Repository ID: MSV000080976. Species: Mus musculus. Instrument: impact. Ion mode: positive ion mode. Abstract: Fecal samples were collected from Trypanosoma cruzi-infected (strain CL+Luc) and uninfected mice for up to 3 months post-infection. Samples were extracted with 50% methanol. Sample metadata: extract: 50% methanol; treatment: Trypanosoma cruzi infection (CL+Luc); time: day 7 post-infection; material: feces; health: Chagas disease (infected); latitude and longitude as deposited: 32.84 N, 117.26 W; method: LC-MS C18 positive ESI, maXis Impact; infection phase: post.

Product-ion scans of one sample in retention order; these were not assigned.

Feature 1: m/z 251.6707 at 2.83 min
ms2 = [(249.1638,3918),(235.9539,878),(234.9567,9999),(228.0649,504),(216.9444,1363),(215.1416,989),(204.1660,622),(198.9379,1114),(195.1158,806),(175.1259,635),(170.1212,1055),(164.0533,544),(163.0933,590),(159.0954,727),(156.1195,635),(148.1217,537),(147.1200,524),(146.0673,622),(137.0651,6410),(130.0916,2025),(130.0734,596),(129.1105,754),(129.0752,727),(122.0419,682),(120.0887,524),(110.0767,1914),(102.0607,668),(94.0493,524),(86.1042,3618),(84.0883,2876),(84.0518,1461)]

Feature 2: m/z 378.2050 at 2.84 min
ms2 = [(364.1902,1273),(286.0962,3791),(281.1432,1047),(280.1389,1584),(279.1371,9999),(258.1032,1598),(246.1049,1549),(240.0955,1719),(234.1275,5366),(231.1030,1612),(230.1017,1337),(221.1360,1139),(218.1070,1365),(217.1008,1167),(216.0931,6415),(204.0934,1131),(188.0744,1627),(182.0860,1160),(175.1222,1329),(171.1549,1549),(171.0748,877),(169.1380,1082),(159.0986,1280),(158.1025,1181),(156.0851,1011),(147.1204,1124),(136.0828,3034),(132.1082,1139),(130.0718,1153),(120.0878,4187),(116.0765,1704),(110.0772,1216),(86.1041,1478),(84.0872,1421),(72.0901,2213),(70.0732,4235)]

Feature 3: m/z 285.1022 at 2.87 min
ms2 = [(285.1013,4865),(283.1705,572),(282.0285,1190),(264.0289,548),(263.9136,793),(260.1096,2193),(257.1085,554),(256.0578,881),(242.0954,659),(238.0434,735),(220.0305,612),(215.1066,1103),(214.1031,9999),(210.0474,677),(202.0189,654),(187.1115,741),(186.1061,2269),(185.1036,857),(175.1265,811),(172.1008,636),(171.0956,3576),(168.0865,548),(162.0618,560),(159.0968,3093),(156.0759,1126),(147.1180,840),(136.0849,654),(132.0871,752),(130.1028,846),(130.0693,1190),(120.0870,817),(116.0771,1144),(110.0779,665),(86.1032,1283),(84.0872,1108),(70.0729,654)]

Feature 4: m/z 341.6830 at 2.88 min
ms2 = [(324.1336,1598),(306.1231,1273),(296.1442,395),(295.0991,417),(289.0945,431),(282.0318,347),(267.1100,903),(253.0971,703),(252.1110,698),(249.1010,589),(239.1173,428),(235.0885,545),(221.1072,1234),(212.0931,497),(207.0918,703),(181.1121,495),(176.0850,656),(175.1252,439),(166.0676,559),(162.0605,1981),(159.0848,445),(156.0823,759),(147.1196,572),(141.1099,520),(130.0923,484),(129.1081,375),(127.0937,372),(120.0865,425),(111.0787,870),(110.0775,9999),(110.0266,347),(102.0625,356),(86.1035,2651),(84.0876,664),(84.0526,425),(70.0725,395)]

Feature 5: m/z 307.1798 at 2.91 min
ms2 = [(307.1800,2824),(305.1595,958),(282.0346,754),(264.2100,1208),(263.9065,1065),(249.1020,744),(245.1314,693),(238.0435,637),(221.1717,1483),(221.1070,780),(221.0489,1575),(220.1868,571),(215.1469,571),(204.1089,632),(203.0394,1825),(175.1228,1382),(175.0426,606),(170.1018,1086),(162.0590,739),(159.0980,586),(146.0631,576),(137.1152,774),(137.0652,2929),(136.0798,642),(130.0714,846),(129.1082,642),(120.0864,1014),(116.0769,897),(113.0986,648),(112.0931,9896),(110.0772,3139),(102.0620,627),(86.1030,2425),(84.0874,1916),(84.0508,642),(70.0732,9999)]

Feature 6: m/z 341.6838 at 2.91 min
ms2 = [(324.1351,1031),(306.1223,1184),(297.1455,1137),(296.1421,419),(280.1425,622),(279.1369,384),(270.1265,401),(267.1137,540),(252.1108,518),(249.1054,436),(221.1090,451),(207.0899,409),(181.1100,453),(166.0915,449),(166.0572,845),(162.0625,550),(159.0843,426),(156.0823,567),(155.1249,538),(141.1088,441),(138.0638,476),(137.0665,840),(136.0809,530),(130.0940,384),(129.1082,387),(126.0614,664),(122.0722,649),(121.0447,374),(120.0869,453),(116.0751,451),(111.0807,364),(110.0776,9999),(108.0506,793),(86.1031,1521),(84.0878,721),(72.0875,416)]

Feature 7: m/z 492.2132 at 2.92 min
ms2 = [(476.2520,646),(343.1644,1605),(325.1542,559),(284.1257,1185),(281.1172,1312),(265.0865,1034),(263.1461,920),(242.1185,547),(238.1225,586),(231.0835,1070),(230.0809,9999),(225.1075,590),(213.0559,975),(212.0703,563),(203.0894,1086),(202.0872,5693),(201.1274,2827),(186.0643,531),(185.0990,598),(185.0617,3464),(184.0763,3142),(183.1186,579),(167.0511,1482),(162.0613,761),(159.0953,571),(157.0664,1233),(156.1102,594),(155.0916,567),(150.0618,951),(143.0498,1871),(141.0711,809),(136.0811,690),(131.1249,666),(130.0931,737),(87.0607,817),(86.1038,3122)]

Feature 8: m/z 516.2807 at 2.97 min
ms2 = [(475.3055,393),(474.3024,1698),(376.2436,393),(375.2382,1545),(344.1249,1170),(327.0975,570),(310.0739,708),(298.1444,384),(274.1894,525),(257.1644,525),(230.0812,621),(229.0963,825),(215.1434,1107),(215.1153,483),(212.0697,849),(211.1502,408),(201.1276,933),(188.1529,867),(187.1497,9999),(184.0758,399),(175.1241,2062),(173.1326,549),(171.1186,399),(169.1366,453),(162.0625,546),(158.0975,639),(147.1193,402),(143.1274,558),(142.1285,1311),(136.0802,639),(116.0775,687),(110.0777,795),(101.0776,693),(87.0619,405),(86.1046,1590),(72.0903,573)]

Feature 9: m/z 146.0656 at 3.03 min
ms2 = [(146.0658,3833),(144.0495,316),(133.0572,260),(132.0508,1133),(130.0687,710),(130.0479,585),(129.0581,3071),(128.0555,9999),(119.0552,251),(118.0717,452),(117.0633,1004),(105.0524,468),(104.0572,333),(103.0594,247),(102.0510,398),(101.0454,374),(95.0568,312),(91.0609,1418),(77.0472,296),(75.0309,210)]

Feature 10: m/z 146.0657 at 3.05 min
ms2 = [(146.0658,4008),(133.0562,216),(132.0502,961),(130.0690,587),(130.0492,548),(129.0558,3061),(128.0555,9999),(127.0490,209),(119.0554,326),(118.0705,616),(117.0635,1124),(105.0519,972),(104.0563,216),(103.0594,266),(102.0524,341),(101.0452,384),(95.0559,466),(91.0616,1490),(77.0461,411)]

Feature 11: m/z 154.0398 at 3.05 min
ms2 = [(146.0660,3462),(145.0582,1540),(144.0499,552),(143.0336,386),(134.0296,565),(133.0592,751),(132.0502,3650),(130.0710,3562),(130.0472,357),(129.0630,9999),(128.1562,328),(128.0551,6454),(118.0704,316),(117.0627,552),(105.0533,556),(104.0552,519),(102.0519,1096)]

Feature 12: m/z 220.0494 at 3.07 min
ms2 = [(210.0222,397),(204.0420,871),(203.0242,406),(202.0232,2374),(201.9988,384),(186.0243,812),(184.0131,1205),(183.0307,709),(174.0586,460),(174.0269,1228),(169.0318,691),(162.0626,1160),(160.0273,470),(156.0602,1169),(147.0698,686),(146.0660,9999),(132.0502,646),(130.0709,749),(129.0513,460),(128.0555,3801),(121.0711,361),(120.0879,388),(118.0711,799),(117.0620,442),(107.0556,1092),(105.0779,384)]

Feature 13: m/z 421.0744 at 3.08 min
ms2 = [(421.0766,914),(419.2503,563),(418.2368,897),(339.2257,500),(284.0453,1377),(276.1978,460),(275.2166,500),(267.0410,1017),(266.0375,9999),(257.0340,874),(249.0294,651),(248.0282,3855),(240.0587,1077),(238.0423,1608),(231.0514,426),(230.0470,626),(230.0179,1271),(222.0496,928),(220.0320,548),(214.0504,654),(204.0394,1488),(189.0898,457),(186.0319,426),(175.1227,700),(171.0809,480),(161.0969,414),(159.1206,531),(158.0937,480),(147.1193,417),(146.0663,1091),(136.0824,1451),(129.1083,663),(116.0767,614),(110.0783,760),(86.1035,954),(72.0885,437)]

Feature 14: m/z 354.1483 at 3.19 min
ms2 = [(310.1537,981),(293.1354,2130),(292.1475,1266),(281.1321,3069),(280.1253,1179),(279.1173,1777),(279.0930,2629),(275.1243,2191),(267.1152,1999),(263.1186,1587),(249.1058,3042),(225.0940,3852),(214.1143,1000),(213.0824,1351),(207.0817,1987),(195.0697,1716),(181.1016,1587),(177.0605,1771),(163.0917,3950),(159.0964,1963),(152.0757,9018),(150.0611,9999),(147.1204,1506),(146.0663,1821),(136.0820,3635),(134.0659,2636),(130.0712,9374),(125.0307,1160),(124.0811,1148),(121.0342,1235),(120.0880,1117),(110.0781,1389),(107.0560,1055),(86.1043,2364),(84.0886,1068),(72.0884,1049)]

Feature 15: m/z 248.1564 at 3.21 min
ms2 = [(243.0917,231),(229.2084,481),(226.0985,1322),(225.0956,9999),(212.1805,282),(211.0770,506),(210.0717,1555),(207.0850,577),(197.1337,457),(197.1003,436),(197.0654,283),(182.0770,757),(181.0717,295),(179.0903,640),(178.0841,409),(163.0445,374),(156.1270,469),(155.1238,6030),(154.0815,291),(153.0770,208),(147.0514,229),(132.0606,236),(131.0558,1122),(129.1447,451),(121.0699,227),(120.0629,1020),(119.0554,715),(113.0771,1056),(112.1183,2466),(110.1028,214),(107.0556,1492),(105.0756,262),(104.0688,443),(103.0608,595),(91.0613,872),(84.0877,1349)]

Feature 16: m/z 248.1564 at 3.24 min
ms2 = [(241.0416,239),(229.2061,326),(226.0986,1187),(225.0954,9999),(223.0315,326),(212.1795,235),(211.0785,508),(210.0721,1488),(207.0848,652),(197.1338,332),(197.1008,584),(182.0776,881),(181.0701,407),(179.0898,578),(178.0820,422),(163.0436,357),(156.1269,496),(155.1237,6103),(154.0836,289),(153.1084,336),(147.0492,254),(141.0751,239),(132.0614,264),(131.0549,1075),(129.1447,560),(121.0695,223),(120.0633,932),(119.0550,671),(113.0769,1155),(112.1184,2163),(110.1022,291),(107.0555,1335),(104.0683,457),(103.0605,542),(91.0609,925),(84.0881,1470)]

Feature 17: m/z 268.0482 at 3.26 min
ms2 = [(241.0466,2583),(223.0330,2201),(217.0569,2120),(211.0395,3171),(209.0431,5537),(205.0237,1926),(202.0436,1744),(201.0591,1982),(199.0455,1882),(187.0397,2676),(179.0895,1776),(178.0444,2451),(169.0311,1708),(162.0421,2483),(160.0343,5922),(158.0181,3132),(157.0347,1632),(152.0313,2044),(151.0445,2245),(148.0451,6596),(146.0652,3220),(142.0233,5248),(138.0434,9999),(136.0285,1894),(133.0813,2051),(130.0706,4116),(124.0132,2646),(121.0702,1864),(120.0862,4521),(116.0089,2226),(112.1176,1726),(110.0780,2232),(107.0557,3252),(97.9982,2595),(94.0722,5932),(84.0885,1950)]

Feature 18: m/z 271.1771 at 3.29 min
ms2 = [(254.1910,277),(241.0424,337),(229.2072,574),(212.1800,420),(206.1220,1484),(192.0805,610),(191.0760,3991),(187.0380,392),(166.0986,565),(165.0969,2386),(164.0875,359),(163.0809,2512),(160.0564,400),(156.1250,411),(155.1239,6010),(151.0809,893),(150.0730,5488),(149.0645,420),(148.0563,808),(135.0512,1907),(134.0793,646),(133.0721,668),(132.0628,324),(129.1444,629),(121.0706,1086),(120.0856,404),(120.0632,406),(119.0545,395),(113.1227,353),(113.0778,1045),(112.1180,4067),(110.0772,424),(108.0595,455),(107.0559,9999),(103.0592,385),(84.0887,2051)]

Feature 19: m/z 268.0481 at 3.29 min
ms2 = [(229.0498,765),(211.0395,1041),(209.0425,1603),(206.1227,1191),(201.0602,1007),(201.0256,760),(191.0733,3432),(187.0427,1457),(184.0370,896),(183.0480,1066),(178.0425,1027),(165.0977,2464),(163.0824,2546),(160.0350,969),(155.1225,5590),(151.0831,756),(150.0728,4213),(148.0476,1526),(146.0654,1128),(142.0220,1070),(138.0418,2304),(135.0489,2484),(133.0775,934),(130.0705,1588),(129.1451,1578),(124.0125,964),(121.0693,1283),(120.0874,1371),(116.0086,1220),(113.0782,973),(112.1188,2856),(110.0771,1124),(107.0556,9999),(105.0742,838),(94.0726,2329),(84.0864,2140)]

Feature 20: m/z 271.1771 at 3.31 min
ms2 = [(229.2051,345),(212.1802,335),(206.1225,1483),(197.1331,414),(192.0783,509),(191.0751,3840),(166.0971,331),(165.0963,2140),(164.0857,258),(163.0802,1937),(160.0574,249),(156.1263,333),(155.1230,4604),(151.0783,669),(150.0728,4663),(149.0648,294),(148.0568,676),(135.0497,1620),(134.0785,458),(133.0708,424),(132.0630,401),(129.1439,799),(121.0703,888),(119.0536,597),(113.0764,1368),(112.1179,4023),(110.1012,253),(110.0759,256),(108.0592,672),(107.0555,9999),(105.0755,571),(105.0514,281),(103.0599,247),(91.0605,299),(84.0878,1578),(72.0885,257)]

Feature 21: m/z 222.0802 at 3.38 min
ms2 = [(207.1253,208),(206.1227,1985),(163.0648,488),(162.0607,5976),(149.0653,202),(148.0455,367),(144.0508,1070),(134.0661,795),(121.0705,331),(116.0570,428),(108.0588,826),(107.0555,9999),(105.0508,432),(100.0829,208),(95.0576,261),(72.0888,349)]

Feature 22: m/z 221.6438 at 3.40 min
ms2 = [(206.1229,1697),(163.0654,285),(162.0608,2346),(149.0657,213),(148.0455,208),(144.0502,542),(134.0659,326),(121.0717,346),(116.0556,225),(108.0584,604),(107.0559,9999),(105.0514,313),(100.0822,293),(72.0890,226)]

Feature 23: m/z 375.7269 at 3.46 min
ms2 = [(331.2154,695),(328.1874,537),(290.2128,856),(289.2065,1998),(274.1934,827),(271.1240,598),(263.1437,598),(260.1994,630),(243.1400,963),(243.0926,1056),(233.1693,1428),(233.0957,551),(215.1447,1185),(215.1081,1948),(197.1346,1256),(188.0757,569),(187.1507,2441),(187.1124,2942),(159.0975,712),(147.1195,2030),(147.0496,923),(137.0831,691),(136.0814,9999),(130.0924,1976),(129.1082,945),(121.0891,648),(120.0860,6381),(119.0551,1350),(116.0764,2754),(110.0786,1661),(107.0550,530),(102.0614,745),(91.0601,838),(86.1037,6435),(84.0884,1522),(70.0726,587)]

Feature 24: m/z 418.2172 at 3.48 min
ms2 = [(416.2680,784),(416.1371,1051),(402.1286,881),(301.1124,835),(289.1424,1034),(257.1192,1340),(247.1366,1267),(245.1525,909),(239.1082,892),(235.1188,1063),(221.0981,1608),(195.0834,1631),(187.1492,932),(180.0717,1074),(177.1084,1755),(175.1246,932),(170.0670,6420),(160.0997,1573),(159.0970,9999),(158.0944,875),(151.0921,1568),(147.1193,1102),(144.0865,937),(136.0818,2580),(134.0679,966),(132.1071,1006),(132.0863,4108),(131.0759,898),(130.0711,3659),(127.0912,1080),(120.0850,1778),(116.0787,1216),(110.0782,926),(86.1036,3664),(84.0877,915),(72.0891,926)]

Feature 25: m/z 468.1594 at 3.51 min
ms2 = [(468.1600,9999),(455.2562,1006),(454.2730,107),(410.1184,161),(352.0748,183),(324.2309,425),(312.0452,100),(307.2059,318),(306.2209,321),(294.2220,230),(294.0347,205),(279.1764,125),(277.1953,348),(276.2130,164),(253.1583,124),(250.1475,235),(249.1040,198),(237.1355,98),(236.1332,2084),(235.1492,379),(223.1501,105),(220.1370,142),(209.0743,124),(207.1221,112),(206.1223,2771),(205.1382,297),(191.0636,103),(179.0764,152),(149.0670,204),(147.0493,176),(137.0657,579),(136.0812,103),(120.0871,109),(112.1190,128),(107.0552,286),(72.0887,196)]

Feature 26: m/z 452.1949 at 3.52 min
ms2 = [(452.1933,9999),(445.2154,690),(430.1232,848),(427.2051,2012),(412.1145,763),(378.1549,585),(300.1924,1295),(299.1882,4865),(291.2083,572),(273.1711,1174),(272.1407,612),(260.0586,1229),(239.1798,2337),(229.1588,749),(225.0917,549),(220.1353,1404),(215.1306,1055),(206.1218,963),(201.1289,667),(197.1338,704),(188.0416,759),(187.1122,1398),(180.1073,1045),(175.1230,723),(174.0251,588),(169.1398,917),(169.0824,621),(159.1197,2929),(159.0978,1835),(157.9935,605),(147.1192,546),(130.0907,651),(120.0873,1367),(110.0780,2081),(84.0877,704),(70.0739,986)]

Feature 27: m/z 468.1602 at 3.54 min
ms2 = [(468.1602,9999),(465.2494,208),(456.2650,282),(455.2569,3012),(352.0805,291),(324.2327,651),(307.2042,741),(306.2203,367),(294.2220,395),(279.1725,416),(277.1956,702),(276.2174,195),(253.1594,189),(250.1486,1269),(237.1349,193),(236.1320,2905),(235.1487,378),(220.1380,247),(207.1257,249),(206.1226,7138),(205.1398,340),(179.0752,447),(177.0602,432),(159.0974,294),(156.0839,234),(149.0653,289),(147.0483,347),(145.0350,215),(137.0653,1086),(136.0809,249),(120.0869,357),(110.0777,338),(107.0558,793),(86.1037,361),(72.0891,306),(70.0728,226)]

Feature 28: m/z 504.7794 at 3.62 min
ms2 = [(502.2936,5497),(486.2707,956),(485.2677,3796),(437.2168,484),(324.2305,731),(323.0936,691),(318.6807,446),(307.2075,998),(306.2203,550),(280.1410,909),(279.1748,485),(279.1368,6523),(277.1228,510),(272.0401,627),(252.1155,596),(251.1479,396),(250.1485,2099),(249.1270,619),(237.1348,1593),(236.1326,9999),(235.1491,534),(229.1592,1826),(226.0385,479),(206.1197,484),(199.1853,532),(183.1558,593),(179.0757,534),(173.1357,464),(137.0658,2527),(136.0815,617),(132.1084,471),(120.0877,1269),(110.0779,1474),(86.1033,2350),(72.0889,677),(70.0736,873)]

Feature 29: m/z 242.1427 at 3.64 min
ms2 = [(167.1144,1389),(159.0371,237),(149.1044,356),(143.0071,262),(140.1219,680),(140.0796,346),(139.1175,9999),(133.1050,296),(131.0934,256),(112.0821,396),(107.0892,284),(97.0720,247),(95.0924,247),(93.0768,272),(83.0562,4323),(81.0781,353),(69.0421,546)]

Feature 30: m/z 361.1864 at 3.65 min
ms2 = [(361.1859,9184),(359.2043,641),(313.1135,471),(303.1794,440),(299.1102,371),(290.1698,2442),(289.1659,9999),(211.1528,388),(199.9963,397),(199.1870,746),(197.1330,410),(170.0642,1130),(159.0948,1221),(158.0985,366),(156.0835,615),(153.0988,371),(148.1278,379),(147.1192,449),(146.0644,379),(145.1084,388),(137.0669,933),(136.0801,366),(132.0865,615),(130.0909,449),(130.0724,689),(126.0235,375),(125.1017,493),(120.0870,1409),(110.0770,907),(107.0920,436),(107.0553,366),(93.0781,462),(91.0601,650),(87.1066,510),(86.1034,2700),(84.0863,593)]
